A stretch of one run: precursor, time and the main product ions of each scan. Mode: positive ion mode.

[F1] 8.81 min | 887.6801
158.9618 74
164.9200 76
226.9541 150
232.9124 69
233.0773 85
339.9059 91
631.4200 153
632.4453 72
685.5002 73
743.5489 73
766.4952 67
884.6476 86
885.6490 157
887.6790 999

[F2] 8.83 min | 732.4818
226.9529 144
233.0898 60
430.9123 89
697.4877 66
697.9797 58
698.4865 999
698.9906 496
699.4879 604
699.9903 130
728.5223 56
729.5312 104
729.8009 67
730.5275 78
732.4833 116

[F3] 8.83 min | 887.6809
226.9546 65
232.9095 61
362.9252 56
365.1296 56
601.4239 64
629.4002 56
630.4080 63
631.4360 78
883.6243 81
883.6656 76
884.6063 116
884.6223 69
885.6528 125
887.6791 999

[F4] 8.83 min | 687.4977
164.9194 270
173.1550 403
214.1544 294
377.2250 203
401.2314 323
402.2379 226
403.2481 253
405.2254 192
683.9691 397
684.4650 264
685.4371 999
685.5034 475
685.5960 211
687.5077 416

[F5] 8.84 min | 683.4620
115.1152 146
173.1540 189
233.1212 133
265.9619 133
387.2358 113
401.2320 229
403.2606 121
430.2612 112
619.5006 119
680.5508 124
681.4719 187
681.5062 254
681.5268 259
683.4626 999

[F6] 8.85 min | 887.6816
163.1526 89
226.9533 138
404.2493 85
449.0460 84
514.3752 85
603.3394 99
617.4148 114
629.3907 142
687.5503 114
748.5791 97
884.6286 114
884.6838 187
885.6466 231
887.6779 999

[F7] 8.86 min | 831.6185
96.9034 160
158.9684 228
261.1373 167
362.9202 147
485.3596 165
533.3539 162
544.3215 199
547.3619 184
770.5203 211
828.0506 147
828.5502 150
829.5908 275
829.6053 199
831.6109 999

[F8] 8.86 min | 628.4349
124.9363 136
317.1660 148
343.1852 232
345.2096 152
346.2081 148
347.2246 141
463.3738 129
463.7919 141
496.1565 138
619.0634 141
625.4346 170
626.4365 152
626.4810 213
628.4308 999

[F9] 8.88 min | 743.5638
129.9877 104
215.9710 81
226.9540 295
265.9607 113
408.7589 81
485.2869 119
487.3145 135
515.3266 119
639.3638 111
659.8953 84
661.4543 85
740.0314 97
741.5489 194
743.5602 999

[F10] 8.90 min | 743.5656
158.9627 110
214.1512 71
226.9506 81
265.9646 201
362.9227 122
401.9401 70
485.2886 128
706.9771 81
739.2088 73
739.4945 69
740.0316 95
740.5827 88
741.5223 122
743.5591 999

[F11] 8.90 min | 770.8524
226.9502 999
227.9536 260
362.9261 352
430.9142 520
498.8963 226
606.3824 236
698.9887 250
699.4938 287
703.5230 277
767.5953 626
767.8127 257
768.0333 246
768.5298 383
768.5697 304

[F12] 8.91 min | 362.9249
103.8555 421
158.9621 999
159.0032 256
187.9428 329
207.1009 381
226.9495 256
231.8764 270
243.0934 401
248.1340 263
305.2387 263
317.2090 256
321.2155 276
360.2221 263
361.2328 408

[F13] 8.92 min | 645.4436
68.9694 106
166.9307 141
219.0563 114
233.0757 625
326.6594 131
361.2075 122
362.2477 106
363.2096 127
386.2385 141
387.2404 209
474.2992 125
643.4584 264
643.4960 137
645.4485 999

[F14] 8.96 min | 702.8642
158.9623 84
226.9515 508
294.9301 75
362.9296 147
418.2212 103
430.9116 136
498.8991 73
698.9888 999
699.0612 79
699.4878 905
699.9871 128
700.4853 156
700.5392 103
700.9855 109

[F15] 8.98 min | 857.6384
207.1299 274
226.9524 656
407.2570 261
430.9204 300
585.4394 282
599.4124 265
748.5749 321
853.5599 304
853.6360 252
854.6220 347
854.6719 426
855.2161 334
855.6674 999
856.1249 265

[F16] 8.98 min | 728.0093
262.2544 301
546.5365 226
593.4456 208
656.4688 130
685.4312 424
698.4874 148
698.9852 165
708.5861 204
724.5854 255
725.4980 210
725.5396 348
725.5858 383
726.5013 741
728.0076 999

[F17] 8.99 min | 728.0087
226.9521 53
265.9631 72
685.4312 152
685.5239 58
686.4390 88
698.5142 73
706.1473 57
712.2496 53
724.5750 53
725.5145 98
725.5292 70
725.5452 76
726.4979 216
728.0051 999

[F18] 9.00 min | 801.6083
226.9516 201
227.9482 174
294.9346 242
362.9289 340
430.9176 364
489.3633 192
498.9002 186
797.6041 269
798.5327 230
798.7496 230
799.0579 171
799.5638 275
799.6188 440
801.6008 999

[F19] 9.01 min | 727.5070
262.2538 24
337.1105 30
685.4379 66
686.4373 35
690.4592 28
698.4843 44
706.1576 29
723.5518 26
723.5620 24
723.5974 31
724.5251 28
724.5757 49
725.5629 31
727.5083 999

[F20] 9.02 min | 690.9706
226.9487 606
319.1839 467
377.2387 477
433.2895 427
485.3664 333
551.4517 373
573.4465 323
667.1326 442
667.4607 517
687.4924 999
687.5455 378
688.5016 517
688.9744 686
690.9702 726

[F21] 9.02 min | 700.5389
139.0736 187
158.9621 481
173.0728 187
226.9513 859
257.2153 208
312.3078 198
416.2914 246
419.2382 184
533.3074 239
680.9330 187
697.4912 194
698.4854 713
698.9882 562
700.5353 999

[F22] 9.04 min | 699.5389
90.9771 117
158.9630 473
226.9515 999
234.0737 136
311.2951 136
362.9292 155
407.2801 128
415.2715 151
417.2298 157
630.5137 147
696.4769 155
697.4716 157
697.5891 134
699.5343 886

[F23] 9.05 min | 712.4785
173.1533 148
226.9556 187
265.9648 193
307.9683 148
325.7789 162
362.9514 151
431.2671 262
453.3023 162
681.4924 148
708.6122 215
709.4352 173
709.5764 204
710.4913 193
712.4799 999

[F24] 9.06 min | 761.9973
226.9488 148
362.9203 55
377.2696 54
628.4624 57
706.0876 53
707.8324 49
727.5049 999
728.0029 652
728.5063 319
729.0059 112
748.1115 50
758.5786 95
759.5549 87
760.0361 60

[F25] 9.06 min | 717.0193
173.1551 873
226.9475 814
265.9601 476
370.6592 390
377.2219 562
397.2719 628
431.2824 489
695.9891 390
713.4667 999
713.5413 569
714.4292 390
714.5341 582
715.0170 430
717.0157 417

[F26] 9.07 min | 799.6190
115.0847 104
226.9497 203
265.9636 147
362.9311 108
430.9214 162
728.0133 216
728.4927 132
734.5703 113
762.5176 130
796.5880 240
796.7857 128
797.5328 138
797.5843 247
799.6219 999

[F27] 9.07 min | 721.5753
158.9624 441
203.0709 411
235.1456 463
397.2762 999
401.2383 448
435.2667 580
685.4356 500
686.9949 404
718.0291 514
718.4966 536
719.0076 478
719.5305 676
720.0096 389
721.5704 823

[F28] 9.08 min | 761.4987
226.9543 78
727.5029 999
728.0052 749
728.1927 54
728.5072 431
729.0058 132
729.5071 101
732.9871 64
745.9868 60
757.5789 80
758.5827 119
759.0179 58
759.0474 63
759.5714 112

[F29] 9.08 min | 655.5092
226.9440 59
282.7354 63
283.0835 58
319.1832 62
340.3048 68
359.2137 94
361.2839 66
373.2405 101
399.2335 102
417.3461 60
549.4909 67
610.7623 70
653.5070 97
655.5082 999

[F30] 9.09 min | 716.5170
115.1136 279
173.1527 999
243.1730 333
397.2690 304
417.2279 314
632.4272 279
712.4837 259
712.5208 291
712.9866 314
713.5406 577
714.4659 327
714.5342 535
714.5472 861
716.5192 355

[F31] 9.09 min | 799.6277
158.9663 242
226.9504 248
486.3483 90
513.3157 225
514.3148 96
515.3293 93
545.3614 163
727.5020 127
728.0203 152
728.5261 126
779.4969 109
796.5911 109
797.5928 100
799.6204 999

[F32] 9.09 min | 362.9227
90.9799 274
129.0592 267
158.9675 999
171.9284 267
194.2012 373
223.1036 289
226.9520 886
243.1002 619
302.1437 274
313.7531 331
323.2640 281
343.1869 324
361.2018 295
361.2353 380

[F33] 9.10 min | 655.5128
95.0835 98
112.0546 82
180.0774 92
225.0994 120
277.1367 82
315.1889 105
345.1996 92
361.2308 135
371.2321 98
371.2663 91
653.1185 88
653.4354 89
653.4782 151
655.5109 999

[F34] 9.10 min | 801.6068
157.1008 84
205.0741 80
226.9514 297
265.9728 91
347.1776 80
545.3588 145
603.3309 81
747.5043 98
755.3976 84
797.5781 80
798.5849 99
799.5532 92
799.6226 631
801.6070 999

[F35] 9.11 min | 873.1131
226.9512 203
261.1433 71
265.9631 103
362.9325 135
401.9325 98
430.9119 145
469.9242 76
810.5972 69
843.5905 76
869.5865 96
869.6418 111
870.6036 105
870.6577 114
873.1075 999

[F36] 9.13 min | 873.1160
158.9597 110
226.9534 426
265.9613 182
362.9320 170
430.9135 154
498.9151 110
537.9100 105
559.5259 167
856.2657 119
869.6475 231
870.4232 121
870.6109 160
870.6589 196
873.1150 999

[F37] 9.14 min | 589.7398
119.0874 101
267.1780 122
305.1681 107
321.8725 114
333.2017 142
340.1669 116
557.8925 103
586.8925 107
586.9261 116
587.3656 101
587.4235 289
587.4620 308
587.5530 319
589.7406 999

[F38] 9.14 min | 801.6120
158.9628 176
226.9509 296
265.9572 140
341.8156 121
362.9248 138
478.2755 112
644.4840 111
735.5336 109
770.5375 102
798.6144 114
799.5421 201
799.6304 453
799.7058 98
801.6019 999

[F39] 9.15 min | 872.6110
158.9665 105
226.9526 234
265.9618 135
294.9417 84
364.9369 76
384.2093 79
430.9174 124
566.8909 77
634.8788 71
769.3237 78
868.6297 102
869.6642 119
870.6486 124
872.6141 999

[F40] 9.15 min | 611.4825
158.9688 85
200.9589 77
219.1010 74
266.8499 82
329.2177 74
331.2333 79
359.2420 92
589.4082 89
590.0570 82
590.4242 77
609.4168 156
609.4996 111
609.7799 160
611.4830 999

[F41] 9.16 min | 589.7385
114.1528 122
226.9467 88
241.1214 88
350.1937 91
398.8420 88
555.9028 120
587.3983 107
587.4160 104
587.4579 180
587.5065 107
587.5509 168
587.9046 84
587.9496 100
589.7446 999

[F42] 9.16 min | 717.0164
173.1565 569
174.1553 414
226.9549 773
231.1986 602
265.9636 508
289.2407 398
309.9864 436
397.2743 629
401.2377 469
403.2467 359
666.7803 453
713.5475 663
714.5448 999
715.0200 458

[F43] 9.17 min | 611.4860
187.1099 96
236.9950 102
245.9934 91
303.1756 93
327.1909 126
328.1915 135
329.2081 140
448.0605 91
589.7507 200
590.0714 88
590.4160 88
609.4318 112
609.5069 121
611.4858 999

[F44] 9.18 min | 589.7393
116.9271 69
181.0825 95
218.9124 71
242.1164 85
285.0687 72
303.1915 95
382.1691 72
447.3746 69
452.8127 77
556.7136 87
586.2802 77
587.4633 128
587.5457 153
589.7408 999

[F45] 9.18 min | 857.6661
158.9671 131
226.9493 178
265.9525 125
343.2212 152
389.3241 129
412.3535 114
573.3436 108
601.3727 114
821.4278 112
836.8478 112
855.5417 110
855.6421 339
855.7214 127
857.6655 999

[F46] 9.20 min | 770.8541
129.9877 270
158.9648 379
226.9531 999
227.0003 232
362.9268 234
430.9061 227
485.2878 171
486.2831 152
487.2904 227
633.5218 166
745.7287 164
768.5355 314
768.5847 150
769.2236 162

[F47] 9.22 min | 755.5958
147.1130 156
226.9502 360
227.0090 159
227.9537 156
265.9614 170
365.1335 246
391.1620 162
499.3652 159
631.4360 226
711.3911 257
731.8045 159
752.5934 234
753.5787 212
755.5942 999

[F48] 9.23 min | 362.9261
87.0692 333
90.9765 462
158.9641 999
158.9846 302
180.0588 253
219.0592 351
225.1164 247
226.9531 734
243.0998 444
317.2080 302
318.1969 290
334.1850 284
360.2217 278
361.2733 561

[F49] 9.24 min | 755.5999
158.9621 144
226.9494 251
252.9655 116
362.9236 133
365.1391 129
499.3525 120
711.3837 139
727.5076 114
752.5388 198
752.5739 150
752.6570 123
753.5112 144
753.5873 224
755.5990 999

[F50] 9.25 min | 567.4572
129.9901 101
131.1096 105
151.0681 121
156.9885 101
158.9637 283
179.1286 119
191.0771 114
226.9523 397
369.2005 94
564.4243 94
564.8968 200
565.4718 145
565.4868 119
567.4606 999

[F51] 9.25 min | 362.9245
50.9292 405
109.0874 387
156.0779 448
158.9631 947
204.7836 379
207.1323 379
226.9515 999
227.0897 387
243.0915 413
282.9768 491
330.9644 379
346.9699 422
360.3191 370
361.1391 405

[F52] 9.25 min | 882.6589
129.9872 178
158.9664 330
214.1627 185
226.9481 448
265.9593 267
334.8612 204
435.2788 214
570.4402 181
599.4232 290
629.3983 221
631.4068 214
727.4691 204
880.6613 201
882.6555 999

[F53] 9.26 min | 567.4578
101.0218 110
158.9637 278
226.9527 505
228.9639 108
239.1242 114
339.2501 99
380.1928 99
472.2965 132
486.1129 108
499.3673 166
499.4193 246
500.3632 108
565.6354 130
567.4587 999

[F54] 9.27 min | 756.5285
226.9531 113
265.9599 125
430.9089 71
471.3146 97
499.3759 84
752.6736 79
753.5378 121
753.5735 104
754.0364 86
754.5103 126
754.5701 153
754.5898 155
754.6071 168
756.5262 999

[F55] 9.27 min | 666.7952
226.9514 796
265.9482 282
283.2616 249
325.2038 298
362.9313 427
366.1254 273
385.2462 253
498.8994 323
663.5203 419
664.4420 402
664.5092 294
664.9476 315
665.1935 265
666.7944 999

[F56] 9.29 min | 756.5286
226.9507 77
265.9590 46
362.9342 54
470.2982 36
472.3162 35
712.3864 39
725.5002 35
727.4951 38
753.5422 113
753.6307 36
753.7626 44
754.6101 60
755.0216 56
756.5287 999

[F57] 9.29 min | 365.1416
90.9737 189
138.0253 170
139.9500 166
158.9633 999
177.0936 174
225.9890 170
226.9509 440
231.0240 177
261.1054 201
274.9700 170
307.1465 181
349.1451 181
362.2651 189
363.2418 181

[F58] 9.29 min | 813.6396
158.9660 160
197.9864 109
226.9505 191
265.9641 210
343.2215 121
501.2796 144
529.2973 167
529.3446 130
756.5204 132
809.5692 146
809.5976 127
810.5636 134
811.5906 150
813.6390 999

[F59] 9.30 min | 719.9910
158.9640 257
226.9521 495
227.9646 212
266.0092 208
294.9281 185
379.9127 244
397.2836 218
430.9139 247
596.9119 192
697.4780 244
702.4551 189
716.5305 257
717.5045 553
719.9929 999

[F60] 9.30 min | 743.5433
226.9538 725
265.9622 477
401.9263 222
429.2726 222
430.9112 213
460.2870 222
469.9282 383
590.7479 213
607.4878 232
739.5904 219
740.0112 274
741.5054 905
742.0081 622
743.5453 999

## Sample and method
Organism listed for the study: Homo sapiens
Instrument: maXis
Study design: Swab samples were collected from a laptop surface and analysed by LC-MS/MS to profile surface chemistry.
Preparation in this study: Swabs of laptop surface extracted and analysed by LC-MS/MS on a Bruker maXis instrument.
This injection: setting: laptop surface; material: laptop surface swab
Title: laptop v3
Repository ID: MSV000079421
